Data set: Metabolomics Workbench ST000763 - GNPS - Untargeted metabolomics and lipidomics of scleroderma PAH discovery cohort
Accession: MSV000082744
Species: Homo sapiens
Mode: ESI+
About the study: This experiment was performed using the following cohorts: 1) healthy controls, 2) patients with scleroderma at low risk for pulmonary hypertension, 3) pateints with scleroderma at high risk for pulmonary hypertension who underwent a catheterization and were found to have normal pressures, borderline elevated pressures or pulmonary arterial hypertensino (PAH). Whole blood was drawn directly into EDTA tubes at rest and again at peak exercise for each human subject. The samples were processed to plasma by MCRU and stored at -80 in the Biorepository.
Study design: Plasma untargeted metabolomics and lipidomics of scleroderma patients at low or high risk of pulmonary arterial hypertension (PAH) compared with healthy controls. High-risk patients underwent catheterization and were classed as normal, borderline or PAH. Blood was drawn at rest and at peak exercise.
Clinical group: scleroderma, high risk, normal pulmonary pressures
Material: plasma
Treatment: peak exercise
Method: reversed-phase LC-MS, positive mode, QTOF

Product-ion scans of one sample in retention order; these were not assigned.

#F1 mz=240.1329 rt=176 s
	84.0817(31)
	85.0408(253)
	89.0609(18)
	127.0860(549)
	149.0226(47)
	155.1146(19)
	158.0131(29)
	177.0533(21)
	180.9790(47)
	181.0988(15)
	195.1201(41)
	197.1580(16)
	198.0893(60)
	198.1255(49)
	198.1600(26)
	223.1139(38)
	223.1488(26)
	240.1340(999)

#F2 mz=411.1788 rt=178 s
	88.1180(139)
	100.1140(148)
	111.0429(39)
	128.0872(42)
	133.0636(436)
	239.1419(29)
	288.9602(31)
	310.1767(65)
	324.2225(66)
	348.9786(138)
	350.9919(35)
	393.2774(110)
	411.1787(999)

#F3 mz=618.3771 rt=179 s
	88.0767(98)
	88.1132(422)
	119.0861(156)
	133.0643(37)
	235.1442(22)
	263.1273(63)
	307.1180(24)
	397.2018(116)
	411.1832(36)
	435.1654(57)
	531.2699(999)
	573.3270(58)

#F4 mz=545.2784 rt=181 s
	165.0292(36)
	183.0411(143)
	229.0017(286)
	379.1066(106)
	435.1686(999)
	545.2778(437)

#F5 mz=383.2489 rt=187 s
	323.2249(999)
	383.2495(348)

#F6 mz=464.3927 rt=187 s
	74.0995(357)
	183.2133(326)
	341.0121(427)
	341.1930(890)
	343.0170(643)
	365.2203(276)
	383.3385(472)
	404.2277(581)
	405.2282(563)
	419.3046(355)
	423.2047(297)
	423.2520(655)
	423.3307(446)
	429.3129(360)
	429.3509(300)
	431.0825(941)
	446.3853(306)
	447.3490(999)

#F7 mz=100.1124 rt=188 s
	53.0413(38)
	55.0580(999)
	83.0877(679)
	100.1145(505)

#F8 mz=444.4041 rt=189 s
	59.0624(23)
	83.0855(34)
	100.1125(453)
	309.2107(123)
	310.2115(307)
	323.2261(315)
	324.2295(999)
	383.2555(20)
	384.2492(261)
	444.4029(285)

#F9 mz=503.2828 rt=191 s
	309.2102(339)
	323.2258(999)
	383.2478(451)
	443.2662(834)
	503.2870(45)

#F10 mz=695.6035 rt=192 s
	116.1064(24)
	350.2047(22)
	350.3015(25)
	350.3172(25)
	351.3087(999)
	580.5407(163)
	635.4504(58)
	635.4732(79)
	695.6008(419)

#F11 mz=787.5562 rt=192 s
	184.0703(92)
	309.2125(111)
	383.2424(79)
	401.2466(21)
	401.2654(49)
	443.1651(43)
	443.2627(999)
	443.3035(24)
	503.2126(26)
	635.4789(52)
	653.5116(29)
	667.5142(105)
	667.5349(24)
	679.4978(24)
	727.4388(93)
	727.5212(115)
	727.5496(175)
	727.5829(28)

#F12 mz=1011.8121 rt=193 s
	309.2105(55)
	653.4977(43)
	667.5176(999)
	727.5261(82)
	727.5468(61)
	951.7200(55)
	1011.8096(999)

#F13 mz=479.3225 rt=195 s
	59.0634(222)
	88.0765(74)
	88.1132(223)
	89.0812(15)
	89.1159(49)
	100.1130(6)
	309.2080(9)
	323.2213(11)
	380.2237(15)
	380.3471(8)
	388.3263(5)
	419.2276(5)
	419.3209(9)
	423.2346(5)
	443.2918(5)
	443.3764(12)
	461.3927(6)
	479.3236(999)

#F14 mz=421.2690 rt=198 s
	112.9992(185)
	127.0921(23)
	169.0255(678)
	198.9586(35)
	256.9954(165)
	274.1048(27)
	274.9760(21)
	300.9831(65)
	313.9930(22)
	326.0418(22)
	338.1735(30)
	338.9715(120)
	339.2097(38)
	361.0425(24)
	386.3374(169)
	404.3322(25)
	404.3499(71)
	421.2688(999)

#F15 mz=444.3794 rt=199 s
	59.0628(473)
	74.0991(37)
	100.1133(145)
	101.1126(9)
	299.1641(47)
	315.1888(75)
	323.2346(47)
	324.2350(171)
	381.3722(120)
	384.2504(51)
	399.2434(239)
	400.1724(38)
	409.2375(38)
	409.3640(119)
	427.3078(122)
	444.3777(999)

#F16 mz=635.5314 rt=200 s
	59.0618(113)
	100.1111(16)
	276.0970(12)
	276.1064(9)
	294.1151(7)
	337.2007(8)
	355.2155(85)
	513.3287(13)
	531.2532(10)
	548.3911(10)
	575.3862(31)
	577.4705(17)
	633.4315(14)
	635.5317(999)

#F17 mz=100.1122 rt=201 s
	53.0420(41)
	55.0580(999)
	83.0876(730)
	100.1141(551)

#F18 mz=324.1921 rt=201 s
	84.0833(300)
	100.1147(305)
	127.0851(326)
	139.0162(182)
	140.0350(125)
	181.0613(585)
	201.0485(299)
	205.0957(151)
	223.1068(545)
	241.1214(123)
	242.2508(287)
	261.9275(128)
	265.1593(171)
	279.0933(999)
	282.1717(464)
	307.1753(138)
	307.1827(231)
	307.2613(185)

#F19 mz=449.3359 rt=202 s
	59.0633(634)
	350.1809(15)
	350.2203(16)
	366.1746(22)
	389.2551(32)
	414.3271(13)
	432.3340(21)
	449.3374(999)

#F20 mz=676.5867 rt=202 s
	55.0543(6)
	83.0868(14)
	100.1121(160)
	184.0714(6)
	279.2325(14)
	498.1505(6)
	557.1594(15)
	559.4684(41)
	577.4464(12)
	577.4710(18)
	577.4910(26)
	591.3704(7)
	614.8282(6)
	616.1755(145)
	616.3322(20)
	616.4345(43)
	637.2957(6)
	676.5884(999)

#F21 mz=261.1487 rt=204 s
	54.9911(63)
	98.9751(999)
	99.0076(68)
	99.9798(328)
	100.0157(119)
	140.0008(289)
	140.9616(81)
	141.0034(373)
	158.9928(289)
	159.0314(571)
	159.9969(384)
	160.0343(579)
	177.0684(158)
	184.1009(92)
	200.0592(168)
	200.9775(72)
	201.0592(410)
	220.1013(101)

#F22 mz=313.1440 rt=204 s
	65.0408(49)
	74.0968(22)
	91.0550(675)
	100.1114(40)
	121.0307(44)
	149.0220(999)
	184.1020(41)
	205.0849(335)
	214.1225(29)
	214.1473(29)
	239.0673(50)
	271.9413(50)
	294.8653(26)
	296.1585(69)
	296.2107(35)
	313.1404(539)

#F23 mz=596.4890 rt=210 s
	100.1128(155)
	279.2332(30)
	405.3586(36)
	421.3388(25)
	433.3724(26)
	479.4057(26)
	497.2846(21)
	497.4540(20)
	507.4497(41)
	515.4820(75)
	525.4628(196)
	543.4763(546)
	561.4885(999)
	578.4802(26)
	579.4938(532)
	596.4928(994)

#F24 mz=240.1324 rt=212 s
	84.0819(27)
	85.0409(284)
	112.0448(18)
	113.0660(18)
	127.0874(531)
	138.0663(20)
	139.0840(25)
	155.1146(21)
	158.0149(26)
	158.1480(26)
	177.0549(50)
	180.9770(51)
	195.1179(64)
	198.0911(128)
	198.1609(35)
	223.1176(37)
	223.1603(37)
	240.1345(999)

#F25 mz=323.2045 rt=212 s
	100.1104(156)
	102.0960(115)
	104.9949(175)
	113.0720(121)
	127.0882(160)
	197.1327(179)
	202.9740(121)
	203.0233(162)
	222.1158(338)
	224.1334(127)
	240.1408(440)
	240.1726(299)
	256.9548(546)
	262.9850(161)
	263.0167(184)
	264.1320(138)
	281.1984(381)
	323.2028(999)

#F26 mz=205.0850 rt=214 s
	58.0752(65)
	77.0425(150)
	78.9853(76)
	82.0788(310)
	84.9956(749)
	103.0044(999)
	145.0426(103)
	145.0519(309)
	162.1358(436)
	188.0825(880)

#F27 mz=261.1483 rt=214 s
	54.9929(141)
	88.1165(59)
	98.9767(999)
	99.9789(242)
	123.0820(53)
	140.0020(253)
	140.0665(75)
	140.9992(479)
	152.1503(59)
	158.9961(200)
	159.0335(230)
	159.9982(335)
	160.0344(275)
	160.0461(60)
	178.0641(127)
	201.0581(90)
	219.1239(105)
	220.0984(141)

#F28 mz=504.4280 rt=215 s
	164.0818(31)
	165.0906(63)
	428.3636(999)
	446.3746(453)
	504.4263(406)

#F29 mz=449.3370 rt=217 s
	59.0620(661)
	350.3431(24)
	366.1705(17)
	431.3498(21)
	449.3343(999)

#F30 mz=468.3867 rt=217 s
	59.0645(21)
	89.0616(26)
	89.0709(26)
	100.1151(118)
	102.1263(28)
	133.0852(58)
	283.1762(471)
	369.3129(35)
	405.3726(37)
	415.3350(19)
	415.3659(93)
	415.3853(19)
	433.3604(142)
	451.3167(77)
	451.3660(135)
	451.3932(58)
	468.3825(999)

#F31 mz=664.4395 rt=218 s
	100.1134(48)
	161.1265(66)
	161.1328(144)
	201.1242(56)
	229.1270(45)
	255.1375(80)
	265.2648(65)
	285.1555(44)
	301.1434(68)
	329.1412(51)
	347.1468(74)
	365.1588(49)
	411.0788(73)
	509.1950(72)
	565.2548(64)
	604.3513(108)
	629.4082(520)
	664.4398(999)

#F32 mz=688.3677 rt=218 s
	105.0661(47)
	133.0863(53)
	269.1222(43)
	285.1707(55)
	413.2106(53)
	431.2249(220)
	431.2531(41)
	503.2904(183)
	503.3236(140)
	520.1846(60)
	549.2682(256)
	551.2842(146)
	551.3043(69)
	628.1696(131)
	644.1628(50)
	671.3216(348)
	671.3511(281)
	688.3646(999)

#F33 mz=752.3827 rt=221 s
	100.1127(73)
	118.1248(12)
	617.1751(27)
	652.3472(15)
	653.3573(37)
	692.3396(6)
	692.3563(25)
	752.3839(999)

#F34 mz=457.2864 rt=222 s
	59.0620(52)
	88.1116(54)
	100.1115(29)
	198.9881(27)
	289.0984(163)
	323.2266(46)
	337.2451(157)
	345.1624(333)
	392.0206(26)
	397.2928(242)
	401.2213(999)
	401.2614(39)

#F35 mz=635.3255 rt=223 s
	59.0641(17)
	159.0846(6)
	163.1101(30)
	213.1555(6)
	215.1406(7)
	219.1746(33)
	223.0400(6)
	223.0554(11)
	225.0692(6)
	271.2027(8)
	279.1062(10)
	279.1213(12)
	361.0968(16)
	467.1410(49)
	523.1949(147)
	579.2617(218)
	618.1677(13)
	635.3234(999)

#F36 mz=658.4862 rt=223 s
	83.0891(5)
	100.1139(101)
	133.0612(18)
	133.0875(10)
	177.0910(168)
	221.1175(9)
	318.1848(34)
	459.2641(47)
	473.2710(25)
	559.3146(25)
	559.3251(23)
	597.4023(19)
	598.4204(108)
	613.4586(14)
	617.4503(14)
	641.3627(10)
	658.4870(999)

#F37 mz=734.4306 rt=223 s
	100.1126(51)
	184.0750(14)
	327.0744(5)
	467.1496(5)
	523.2037(15)
	579.2603(43)
	616.1772(120)
	635.3221(229)
	674.1978(9)
	674.2318(22)
	717.4827(8)
	734.4285(999)

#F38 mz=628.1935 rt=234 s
	100.1146(98)
	207.0332(71)
	223.0621(299)
	266.9991(231)
	281.0493(221)
	341.0149(135)
	341.0325(100)
	355.0697(908)
	371.1010(999)
	389.1183(88)
	429.1000(61)
	445.1176(289)
	529.2842(149)
	593.1635(159)
	611.1639(87)
	611.2805(70)
	611.3077(122)
	628.1927(791)

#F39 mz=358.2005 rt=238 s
	88.1117(33)
	100.1090(26)
	152.0602(24)
	165.0605(31)
	196.9151(43)
	205.0831(28)
	228.0978(44)
	229.0407(64)
	247.0527(69)
	256.9632(243)
	265.0715(47)
	313.1432(34)
	341.0930(999)
	341.1737(24)
	341.1981(76)
	341.2871(36)
	358.2050(159)

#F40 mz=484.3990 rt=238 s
	88.1143(11)
	100.1126(88)
	151.1442(6)
	159.1121(17)
	185.1521(24)
	323.2242(109)
	364.0200(9)
	364.2570(9)
	364.2826(34)
	383.2397(35)
	431.3617(9)
	449.3954(29)
	467.3529(29)
	467.3926(10)
	467.4292(10)
	484.3983(999)

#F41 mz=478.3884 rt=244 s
	88.0764(229)
	88.1133(907)
	391.2823(19)
	478.3840(999)

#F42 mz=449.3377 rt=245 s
	59.0627(602)
	350.3401(117)
	366.1738(17)
	449.3348(999)

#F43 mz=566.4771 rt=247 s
	88.1139(254)
	89.0617(19)
	100.1148(25)
	151.0742(17)
	229.1915(29)
	243.2128(33)
	303.2388(21)
	307.2310(19)
	335.2550(27)
	349.2651(19)
	369.3507(696)
	391.3211(19)
	419.3526(111)
	461.3565(32)
	461.3713(30)
	479.3762(396)
	549.4540(26)
	566.4700(999)

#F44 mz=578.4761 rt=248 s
	100.1127(53)
	153.0555(27)
	165.0913(18)
	265.1776(19)
	279.1961(21)
	293.2119(32)
	307.2274(32)
	321.2395(33)
	335.2605(29)
	391.3226(43)
	419.3515(138)
	449.3603(18)
	461.3626(100)
	479.3719(860)
	525.4611(30)
	543.4778(133)
	561.4863(616)
	578.4803(999)

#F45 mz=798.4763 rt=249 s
	100.1122(14)
	119.0838(14)
	149.0234(46)
	167.0320(17)
	184.0725(22)
	261.1472(6)
	279.1596(23)
	391.2839(208)
	408.3114(8)
	417.2280(8)
	431.2275(18)
	563.2899(12)
	639.4910(8)
	699.3716(85)
	699.4170(9)
	780.5403(31)
	780.5608(15)
	798.4769(999)

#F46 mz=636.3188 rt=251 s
	589.2814(108)
	619.2914(999)
	636.3210(107)

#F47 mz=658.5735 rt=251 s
	83.0874(32)
	100.1127(416)
	103.0415(11)
	317.1853(43)
	473.2574(11)
	598.4202(274)
	617.4514(35)
	620.3962(39)
	622.4239(17)
	641.4943(18)
	658.5759(999)

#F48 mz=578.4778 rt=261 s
	100.1130(36)
	279.2329(34)
	280.2365(31)
	417.3671(34)
	419.3498(53)
	443.3520(35)
	461.3634(92)
	479.3726(673)
	525.4631(84)
	543.4752(272)
	560.4813(20)
	561.4866(999)

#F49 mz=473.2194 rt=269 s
	147.0198(97)
	147.1162(31)
	165.0307(40)
	210.9908(30)
	229.0015(36)
	305.0327(37)
	361.0953(102)
	417.1592(999)
	473.2220(522)

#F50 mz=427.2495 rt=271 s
	59.0654(5)
	88.0795(13)
	88.1137(11)
	100.1091(12)
	100.1160(27)
	101.1145(31)
	164.9870(115)
	179.0017(157)
	180.9789(20)
	192.9837(12)
	195.0018(20)
	247.0647(118)
	261.0786(17)
	329.1349(10)
	329.1521(26)
	340.3519(10)
	344.9881(7)
	427.2504(999)

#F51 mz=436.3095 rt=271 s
	149.0232(180)
	167.0319(38)
	279.1610(34)
	363.1011(20)
	376.2862(50)
	391.2838(190)
	418.1654(32)
	419.1637(999)
	419.3176(60)

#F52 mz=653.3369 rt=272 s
	117.0147(14)
	241.0624(7)
	353.1826(41)
	369.1858(17)
	391.0908(43)
	439.1427(46)
	447.1665(211)
	593.3724(69)
	597.1265(75)
	653.3344(999)

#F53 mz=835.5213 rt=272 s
	183.1003(155)
	184.0742(102)
	219.1755(59)
	229.1442(74)
	247.1454(139)
	417.1622(210)
	418.1597(426)
	419.1617(219)
	593.2516(61)
	593.2695(94)
	594.2603(252)
	650.3123(193)
	695.5158(73)
	705.4007(68)
	711.4222(91)
	715.4586(114)
	762.4503(112)
	835.5327(999)

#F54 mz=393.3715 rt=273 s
	57.0726(67)
	67.0575(61)
	71.0870(61)
	100.1131(92)
	109.1016(309)
	149.0238(823)
	150.0267(999)
	151.0275(620)
	167.0336(177)
	168.0386(174)
	169.0352(109)
	263.1551(176)
	280.1642(74)
	281.1620(94)
	294.1818(58)
	351.2074(75)
	375.3401(118)
	393.3734(541)

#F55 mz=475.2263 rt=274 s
	147.0192(67)
	147.1173(26)
	148.0240(28)
	148.1214(21)
	149.0247(24)
	165.0308(22)
	306.0344(22)
	307.0407(26)
	335.1753(24)
	362.1004(42)
	363.1019(70)
	417.1592(58)
	418.1589(271)
	419.1644(999)
	475.2276(602)

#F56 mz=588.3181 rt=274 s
	100.1129(136)
	141.0212(30)
	147.1257(9)
	313.2258(19)
	321.0287(32)
	377.0744(21)
	377.0881(14)
	433.1528(228)
	489.2164(32)
	571.3748(34)
	571.4575(9)
	588.3185(999)

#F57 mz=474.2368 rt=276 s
	147.0202(97)
	148.0240(27)
	165.0298(37)
	210.9915(27)
	229.0040(22)
	305.0313(20)
	306.0397(32)
	361.0929(36)
	362.0993(69)
	362.1935(29)
	417.1581(196)
	418.1614(999)
	418.2598(20)

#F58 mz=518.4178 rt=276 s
	83.0870(34)
	100.1128(463)
	249.0673(24)
	305.1329(26)
	361.1935(112)
	417.1568(64)
	417.2544(106)
	419.3106(15)
	434.2278(12)
	473.3198(163)
	518.4205(999)

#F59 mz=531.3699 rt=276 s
	59.0622(220)
	119.0845(165)
	471.3405(25)
	496.4008(52)
	531.3706(999)

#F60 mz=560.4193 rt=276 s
	88.0788(26)
	88.1126(205)
	100.1141(23)
	361.1917(135)
	473.2990(50)
	473.3435(99)
	524.4379(13)
	542.4478(40)
	543.3226(13)
	560.4169(999)

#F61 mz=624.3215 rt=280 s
	223.0503(18)
	224.0543(19)
	225.0564(14)
	272.2082(17)
	279.1125(13)
	280.1171(18)
	281.1214(16)
	336.1792(20)
	337.1830(21)
	454.1260(16)
	455.1274(38)
	456.1282(37)
	510.1859(23)
	511.1892(107)
	512.1926(163)
	567.2518(44)
	568.2538(156)
	624.3176(999)

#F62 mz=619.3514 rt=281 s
	184.0719(117)
	265.1103(47)
	335.1734(105)
	431.1407(999)
	509.1941(794)
	565.2375(273)
	602.3453(493)
	619.3563(375)

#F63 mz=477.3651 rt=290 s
	59.0630(394)
	100.1127(11)
	113.0967(9)
	215.1447(13)
	223.0510(27)
	271.2052(30)
	279.1147(45)
	305.0335(25)
	335.1761(107)
	361.0947(72)
	378.2101(10)
	394.2258(22)
	405.2278(18)
	405.2571(8)
	417.1584(245)
	445.3690(13)
	460.2863(21)
	477.3684(999)

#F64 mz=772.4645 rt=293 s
	125.0592(299)
	139.0747(135)
	155.0686(136)
	183.1011(999)
	184.0722(239)
	201.1116(212)
	203.1299(133)
	219.1233(56)
	229.1432(395)
	247.1544(335)
	264.1793(69)
	401.2132(63)
	465.2657(112)
	493.2950(81)
	712.4289(64)
	754.5668(87)
	755.5793(50)
	772.4668(649)

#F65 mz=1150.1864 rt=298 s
	125.0604(51)
	126.0629(10)
	155.0675(15)
	183.1019(144)
	184.1007(16)
	185.1160(11)
	201.1121(14)
	229.1427(121)
	230.1481(21)
	247.1536(55)
	248.1529(10)
	373.1923(14)
	401.2141(12)
	465.2725(42)
	466.2717(13)
	493.3057(18)
	1021.6400(18)
	1150.1901(999)

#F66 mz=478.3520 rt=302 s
	88.0766(293)
	88.1131(999)
	149.0210(27)
	223.0495(38)
	272.2084(30)
	279.1092(44)
	305.0412(21)
	336.1794(100)
	361.1033(43)
	362.0983(68)
	391.2820(33)
	417.1560(36)
	418.1613(212)
	433.3292(61)
	433.3559(23)
	478.3549(386)

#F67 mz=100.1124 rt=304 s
	53.0420(39)
	55.0579(999)
	83.0874(758)
	100.1139(573)

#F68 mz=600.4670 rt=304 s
	89.0591(23)
	100.1133(17)
	133.0842(78)
	177.1099(18)
	415.2534(157)
	565.3214(102)
	565.5167(25)
	600.4622(999)

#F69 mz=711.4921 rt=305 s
	59.0604(140)
	59.0680(65)
	184.0824(228)
	514.4650(436)
	638.4484(142)
	652.4669(215)
	697.5267(999)

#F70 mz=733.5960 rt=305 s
	184.0722(282)
	675.5399(999)
	733.5933(176)

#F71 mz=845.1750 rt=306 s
	125.0597(252)
	139.0747(102)
	155.0686(110)
	157.0835(59)
	183.1011(999)
	185.1181(48)
	201.1097(167)
	203.1266(70)
	229.1422(347)
	247.1529(348)
	401.2112(56)
	437.2409(82)
	465.2650(179)
	493.3018(61)
	601.2968(43)
	785.4808(63)
	786.6047(53)
	845.1709(682)

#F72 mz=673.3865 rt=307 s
	59.0685(41)
	184.0714(999)
	574.3723(194)
	574.4016(448)
	655.5320(69)
	673.3860(490)

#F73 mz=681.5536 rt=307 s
	59.0618(6)
	453.1146(7)
	468.4754(15)
	474.4664(12)
	492.4859(11)
	498.4829(130)
	509.1895(15)
	565.2483(6)
	621.3063(69)
	621.4330(7)
	622.4745(278)
	681.5485(999)

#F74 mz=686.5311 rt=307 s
	184.0714(295)
	474.4527(29)
	514.4543(158)
	514.4748(48)
	587.3467(41)
	638.4465(395)
	656.9890(22)
	675.5417(999)
	686.5245(511)
